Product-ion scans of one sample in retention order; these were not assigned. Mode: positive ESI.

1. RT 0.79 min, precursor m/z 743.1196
strong (>30%): 622.0282
medium (5-30%): 105.0704 122.0956 623.0356
weak (<5%): 106.0725 540.0071 624.0309

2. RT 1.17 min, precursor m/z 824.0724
strong (>30%): 203.0516 644.0099
medium (5-30%): 204.0564 645.0172
weak (<5%): 622.0239

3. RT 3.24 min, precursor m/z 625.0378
strong (>30%): 622.0286
medium (5-30%): 540.0054 623.0310
weak (<5%): 393.9701 455.9868 475.9933 477.9895 558.0165

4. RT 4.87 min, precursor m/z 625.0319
strong (>30%): 622.0287
medium (5-30%): 540.0060 623.0317
weak (<5%): 393.9713 475.9947 477.9885 558.0154

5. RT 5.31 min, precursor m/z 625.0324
strong (>30%): 622.0289
medium (5-30%): 540.0064 623.0314
weak (<5%): 393.9703 475.9935 477.9885 558.0166

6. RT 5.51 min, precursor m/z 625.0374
strong (>30%): 622.0292
medium (5-30%): 540.0059 623.0322
weak (<5%): 393.9706 475.9926 477.9892 558.0161

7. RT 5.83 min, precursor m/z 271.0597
strong (>30%): 271.0609
medium (5-30%): 105.0352 153.0174 197.0581 242.0561 256.2647
weak (<5%): 141.0703

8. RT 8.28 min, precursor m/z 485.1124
strong (>30%): 485.1118
weak (<5%): 224.0616

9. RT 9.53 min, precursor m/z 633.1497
strong (>30%): 633.1499
medium (5-30%): 357.0699
weak (<5%): 223.0623 224.0703 225.0580 227.0416 284.8151 285.0090 287.0042 299.0684 300.0651 301.0605 355.0713 356.0731 358.0656 361.0244 371.1058 373.1021 431.0800

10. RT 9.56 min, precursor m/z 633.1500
strong (>30%): 633.1492
weak (<5%): 227.0396 285.0123 299.0598 355.0711 357.0742 358.0667

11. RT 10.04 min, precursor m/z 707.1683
strong (>30%): 707.1694
medium (5-30%): 184.0718
weak (<5%): 184.8939 185.0758 203.0515 223.0601 225.0455 285.0121 299.0605 301.0579 356.0728 357.0662 358.0638 360.0297 361.0269 373.0979 430.0955 431.0893

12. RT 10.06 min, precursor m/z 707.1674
strong (>30%): 184.0733 707.1671
medium (5-30%): 190.9028 203.0526
weak (<5%): 284.8074 285.8134

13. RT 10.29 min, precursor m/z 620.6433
strong (>30%): 477.9888 540.0062 558.0175
medium (5-30%): 331.9536 351.9605 393.9710 413.9767 415.9718 455.9882 457.9839 475.9939 541.0090
weak (<5%): 287.9429 289.9435 291.9378 311.9507 329.9587 333.9498 352.9460 353.9560 478.9844 559.0131

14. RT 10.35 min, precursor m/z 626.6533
strong (>30%): 623.0312 624.0347
medium (5-30%): 190.8994 415.9756 477.9931 478.9911 540.0045 541.0048 542.0110 625.0344
weak (<5%): 184.8866 394.9755 416.9812 456.9919 476.9990 559.0219 622.0279

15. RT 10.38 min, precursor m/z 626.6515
strong (>30%): 623.0313 624.0336
medium (5-30%): 190.9026 478.9923 541.0110 542.0135 622.0366 625.0413
weak (<5%): 289.9379 290.9283 351.9543 394.9786 477.0012 477.9907 559.0173

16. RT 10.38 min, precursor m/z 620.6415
strong (>30%): 477.9886 540.0056 558.0162
medium (5-30%): 331.9529 351.9602 393.9700 413.9778 415.9725 455.9901 457.9812 475.9943 541.0066 559.0179
weak (<5%): 269.9354 289.9401 290.9278 291.9390 329.9580 333.9479 353.9550 395.9682 478.9879

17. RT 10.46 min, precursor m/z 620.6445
strong (>30%): 477.9892 540.0059 558.0162
medium (5-30%): 331.9549 351.9595 393.9719 413.9796 415.9735 455.9878 457.9820 475.9942 478.9867 541.0077
weak (<5%): 289.9450 290.9283 291.9393 329.9599 333.9503 353.9559 373.9664 395.9672 494.0039

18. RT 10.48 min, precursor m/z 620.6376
strong (>30%): 477.9869 540.0057 558.0166
medium (5-30%): 289.9456 331.9531 351.9604 393.9716 413.9784 415.9720 455.9886 457.9821 475.9932 478.9904 541.0074
weak (<5%): 245.9371 274.9329 309.9520 329.9549 333.9482 353.9573 395.9691 559.0193

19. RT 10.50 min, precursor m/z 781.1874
strong (>30%): 781.1882
weak (<5%): 184.0731 203.0556 223.0642 284.8127 285.0054 299.0623 300.0595 355.0687 356.0720 357.0659 359.0300 360.0296 431.0917

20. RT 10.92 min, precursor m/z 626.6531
strong (>30%): 623.0317 624.0333
medium (5-30%): 190.9011 394.9742 476.9982 540.0124 541.0095 542.0092 559.0213 622.0389 625.0336

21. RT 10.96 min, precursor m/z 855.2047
strong (>30%): 855.2059
medium (5-30%): 190.9007 223.0651 285.0123 299.0645 355.0674 356.0706 357.0675 359.0258 360.0279 431.0918
weak (<5%): 149.0424 167.0578 225.0446 227.0413 300.0601 301.0591 359.0690 371.0993 372.0962 373.1019 429.0941

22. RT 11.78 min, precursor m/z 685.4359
strong (>30%): 685.4365

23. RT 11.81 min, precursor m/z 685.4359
strong (>30%): 685.4359

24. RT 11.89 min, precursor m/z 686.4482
strong (>30%): 686.4493
medium (5-30%): 411.3465 439.3829 671.1193

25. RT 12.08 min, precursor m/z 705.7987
strong (>30%): 705.8001
medium (5-30%): 690.7935

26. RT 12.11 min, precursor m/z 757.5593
strong (>30%): 689.5700 690.5680
medium (5-30%): 411.3429 433.3296 573.4893 689.4687 691.5785

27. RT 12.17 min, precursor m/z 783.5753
strong (>30%): 715.5837 716.5895
medium (5-30%): 411.3527 433.3234 717.5916
weak (<5%): 90.9787 577.5244 599.5001

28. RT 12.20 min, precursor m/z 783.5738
strong (>30%): 715.5889 716.5899
medium (5-30%): 717.5922
weak (<5%): 411.3465 437.3618

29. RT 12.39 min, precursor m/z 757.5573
strong (>30%): 689.5681 690.5725
medium (5-30%): 383.3144 405.3024 579.5417 691.5758

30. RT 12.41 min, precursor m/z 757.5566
strong (>30%): 689.5699 690.5757
medium (5-30%): 405.2946 411.3414 691.5651
weak (<5%): 90.9806 383.3104

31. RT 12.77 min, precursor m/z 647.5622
strong (>30%): 647.5590
medium (5-30%): 226.9533
weak (<5%): 158.9657

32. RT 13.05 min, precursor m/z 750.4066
strong (>30%): 709.3797 710.3848 711.3817
medium (5-30%): 712.3850
weak (<5%): 90.9774 158.9609 216.9242 693.3546 713.3856

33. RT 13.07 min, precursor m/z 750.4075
strong (>30%): 709.3813 710.3857 711.3808
medium (5-30%): 712.3808
weak (<5%): 713.3865 750.4020

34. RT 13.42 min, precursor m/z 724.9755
strong (>30%): 701.9614 703.9578
medium (5-30%): 681.9558 683.9537 702.9614 711.9528 713.9550
weak (<5%): 582.0194 602.0166 622.0320 637.9625 638.9474 704.9573 712.9625 724.9766

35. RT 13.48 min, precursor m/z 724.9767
strong (>30%): 701.9600 703.9590
medium (5-30%): 582.0240 622.0340 681.9521 683.9562 702.9627 711.9417
weak (<5%): 602.0189 704.9648 713.9568 724.9692

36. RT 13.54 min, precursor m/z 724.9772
strong (>30%): 701.9611 703.9581
medium (5-30%): 582.0181 622.0305 681.9632 683.9542 702.9659 711.9462
weak (<5%): 724.9830

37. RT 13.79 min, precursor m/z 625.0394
strong (>30%): 622.0286
medium (5-30%): 540.0056 623.0325
weak (<5%): 393.9702 455.9860 475.9937 477.9898 558.0173

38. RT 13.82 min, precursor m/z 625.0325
strong (>30%): 622.0288
medium (5-30%): 540.0060 623.0320
weak (<5%): 393.9709 455.9882 475.9913 477.9899 558.0165

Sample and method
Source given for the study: food metagenome
Instrument: maXis
Method: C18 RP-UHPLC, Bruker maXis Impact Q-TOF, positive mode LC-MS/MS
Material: food and beverage
Extract: ethanol
Data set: Global Foodomics dataset 3500
